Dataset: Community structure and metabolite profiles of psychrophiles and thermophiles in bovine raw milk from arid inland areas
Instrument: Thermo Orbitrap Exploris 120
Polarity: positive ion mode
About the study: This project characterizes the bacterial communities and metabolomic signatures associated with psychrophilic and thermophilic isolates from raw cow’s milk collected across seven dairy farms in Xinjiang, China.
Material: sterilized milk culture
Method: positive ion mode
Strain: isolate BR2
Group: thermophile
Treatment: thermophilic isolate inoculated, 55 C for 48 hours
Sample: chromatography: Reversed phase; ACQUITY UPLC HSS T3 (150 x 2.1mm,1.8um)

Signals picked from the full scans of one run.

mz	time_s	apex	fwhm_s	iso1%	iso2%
533.3422	255	5.0e4	3	53	-
313.1781	257	5.4e4	3	-	-
555.3547	257	5.3e4	2	49	-
262.1809	258	8.9e4	3	-	-
253.1097	259	5.3e4	3	-	-
599.3818	259	4.6e4	3	71	-
109.1015	259	3.7e5	2	10	-
174.1857	259	1.8e5	2	10	-
113.0712	261	5.4e4	2	-	-
140.0823	261	5.0e4	3	-	-
228.2329	261	2.1e5	3	15	-
440.2504	261	5.4e4	2	-	-
262.2385	261	4.7e5	2	14	-
455.1902	261	2.7e5	2	19	-
173.0813	261	1.0e5	2	-	-
182.0453	262	3.1e5	3	12	-
168.0296	262	6.3e4	2	-	-
234.2072	262	6.3e4	2	-	-
493.6519	263	4.8e4	3	64	-
284.0591	263	9.7e4	3	-	-
302.0211	263	6.5e4	2	-	-
216.1965	263	5.7e4	3	-	-
306.2649	263	7.5e4	2	-	-
302.2124	264	1.6e5	2	20	-
251.1862	264	1.2e5	4	-	-
574.2878	265	5.0e4	2	-	-
901.9356	266	7.7e4	13	-	-
358.2599	266	5.3e4	2	-	-
165.0425	266	2.4e5	3	-	-
151.5152	266	1.0e5	3	-	-
172.0285	266	1.0e5	3	17	-
160.5205	266	8.8e4	3	-	-
164.0424	266	8.6e4	2	-	-
305.9944	266	8.1e4	3	-	-
381.1816	266	5.9e4	2	-	-
219.1386	266	1.6e5	5	-	-
403.1641	266	1.1e5	2	25	-
152.5343	266	1.0e5	2	-	-
367.2103	266	9.4e4	3	18	-
291.1963	266	8.3e4	5	-	-
901.8243	266	7.7e4	13	-	-
315.8165	267	6.7e4	4	-	-
163.1334	267	6.9e4	8	-	-
309.2071	267	1.3e5	6	-	-
185.1153	267	1.3e5	7	-	-
811.7429	268	4.6e4	4	-	-
411.1927	268	7.6e4	2	30	-
433.1745	268	6.8e4	3	28	-
261.1332	268	4.8e4	3	-	-
283.1160	269	1.0e5	3	-	-
902.1587	269	5.5e4	5	-	-
427.8281	269	7.7e4	3	50	-
344.1326	269	5.6e4	2	-	-
285.5545	269	1.4e5	3	46	-
198.1495	269	9.9e4	3	-	-
322.2401	271	5.3e4	2	48	-
177.1279	271	5.6e4	2	-	-
265.1894	272	5.4e4	2	-	-
243.1574	273	1.3e5	4	-	-
243.2074	273	5.6e4	2	-	-
447.3330	273	1.5e5	3	54	-
309.2282	273	1.3e5	4	20	-
331.2102	274	1.2e5	4	18	-
324.4212	274	9.0e4	9	-	-
901.7121	274	7.0e4	3	-	-
229.1417	274	4.9e4	4	-	-
207.1597	274	4.7e4	3	-	-
901.6014	274	7.0e4	4	-	-
529.3501	274	5.6e4	3	37	-
315.6159	276	5.3e4	25	-	-
183.0786	276	4.3e5	3	7	-
182.1545	276	8.0e4	4	-	-
155.0473	276	7.7e4	2	-	-
205.0607	276	5.7e4	3	-	-
811.5421	276	6.6e4	2	-	-
220.1315	276	5.6e4	2	-	-
902.0474	277	6.2e4	3	-	-
324.6218	278	6.9e4	12	-	-
540.0305	278	5.1e4	19	-	-
292.2029	278	5.0e4	2	-	-
233.0792	279	4.9e4	3	-	-
326.1221	280	5.1e5	2	14	-
118.0868	280	5.0e5	2	-	-
196.0611	280	2.7e5	3	11	-
243.1575	280	2.5e5	2	12	-
219.1751	280	4.5e5	2	17	8
263.1866	280	8.4e4	2	29	-
285.1683	280	7.0e4	4	-	-
515.1564	280	6.5e4	3	23	-
290.2699	281	6.5e4	2	-	-
260.1030	281	2.2e5	2	13	-
540.3652	281	5.1e4	17	-	-
423.1389	282	7.9e4	2	-	-
383.1462	282	6.9e4	2	-	-
104.1072	282	5.8e4	2	-	-
236.2303	282	1.2e5	2	31	-
471.4534	282	9.6e4	2	32	-
309.2071	283	8.4e4	7	-	-
178.1232	283	1.6e5	2	13	-
230.1757	283	1.4e5	3	16	-
571.4697	283	1.1e5	2	37	-
135.0808	283	6.7e4	2	-	-
519.4093	283	6.0e4	5	67	-
212.1652	283	3.0e5	2	13	-
252.1580	283	1.1e5	3	-	-
264.1579	283	1.1e5	3	-	-
294.8982	284	6.2e4	5	-	-
358.1483	284	9.3e4	2	-	-
242.1759	284	7.4e4	3	-	-
255.0197	284	5.9e4	2	-	-
264.2253	284	8.1e4	2	52	-
901.6013	285	7.7e4	2	-	-
102.0341	285	3.3e5	38	-	-
187.0654	285	6.8e4	7	-	-
325.2497	285	5.7e4	2	-	-
340.2315	285	1.0e5	2	25	-
279.2051	285	8.0e4	2	-	-
347.2314	285	7.8e4	2	-	-
295.1736	285	7.4e4	2	-	-
202.2172	286	3.5e5	2	12	-
257.2231	286	8.0e4	2	-	-
290.2699	286	4.3e5	2	19	-
395.2916	287	2.4e5	2	21	-
262.2384	287	9.1e4	2	-	-
238.1785	288	8.9e4	2	-	-
334.2963	288	8.5e4	2	22	-
286.7402	288	4.9e4	2	-	-
222.1471	288	2.6e5	4	14	-
251.7339	288	1.9e5	3	40	-
216.1964	288	1.8e5	3	15	-
213.1099	288	1.4e5	3	-	-
376.2031	288	6.5e4	2	-	-
262.2173	288	5.4e4	2	-	-
200.1651	288	2.0e5	4	-	-
306.2437	289	2.5e5	2	23	-
219.1750	289	1.4e5	2	17	-
264.2330	289	1.1e5	2	23	-
515.1563	290	1.2e5	2	29	-
244.2279	290	1.1e5	3	19	-
304.2856	290	7.4e4	2	-	-
583.3785	290	4.7e4	4	69	-
227.1286	290	5.2e4	3	-	-
311.2228	291	1.1e5	4	21	-
204.6071	291	5.3e4	2	-	-
351.2154	291	3.4e5	3	21	-
383.1529	291	3.2e5	3	23	10
346.2599	291	1.6e5	3	21	-
195.1386	291	1.2e5	3	-	-
352.2492	291	8.6e4	2	-	-
213.1492	291	7.0e4	2	-	-
360.2942	291	1.2e5	2	24	-
235.1701	291	8.2e4	5	-	-
401.2786	291	4.9e4	2	-	-
125.0964	292	1.1e5	3	-	-
247.1549	292	1.4e5	3	-	-
113.0600	292	1.1e5	4	-	-
389.2528	292	4.6e4	5	-	-
329.1694	292	1.8e5	2	24	-
274.2386	292	6.0e4	3	-	-
527.1566	292	5.5e4	2	-	-
291.1964	293	6.8e4	7	-	-
234.1472	293	5.7e4	5	-	-
343.2546	294	6.2e4	2	62	-
315.1788	294	6.2e4	4	-	-
159.1172	295	6.7e4	2	-	-
270.2437	295	4.8e4	2	-	-
437.1544	295	3.1e5	2	22	-
397.1618	295	2.0e5	3	20	-
237.1476	295	5.1e4	7	-	-
415.1725	296	4.6e5	2	20	5
380.2630	296	1.1e5	2	23	-
241.0479	296	1.0e5	2	-	-
219.0659	296	7.7e4	2	-	-
377.8200	297	3.0e5	3	48	-
198.1858	297	1.6e5	2	18	-
180.1752	297	1.3e5	2	-	-
252.2157	297	8.5e4	2	41	-
186.1857	297	8.1e4	3	30	-
245.1755	297	5.0e4	3	-	-
302.1971	297	6.9e4	3	-	-
331.0823	297	5.0e5	2	19	-
590.3843	297	4.9e4	4	-	-
345.1167	298	5.2e4	2	-	-
427.4270	298	5.9e4	3	-	-
301.0714	298	8.6e4	2	-	-
353.2310	299	1.7e5	3	18	-
277.2170	299	1.3e5	3	20	-
348.2755	299	1.2e5	3	20	-
207.1384	299	5.2e4	3	-	-
295.2277	299	4.2e5	3	20	-
385.1685	299	1.3e5	3	22	-
307.0875	299	5.0e4	2	-	-
250.2461	299	4.7e4	2	39	-
300.2541	299	2.2e5	3	34	-
195.1385	299	1.2e5	3	-	-
304.2856	299	6.6e4	4	-	-
213.1492	299	6.2e4	3	-	-
339.1577	300	1.1e5	2	21	-
243.0772	300	2.3e5	2	14	-
355.8068	300	5.2e4	4	55	-
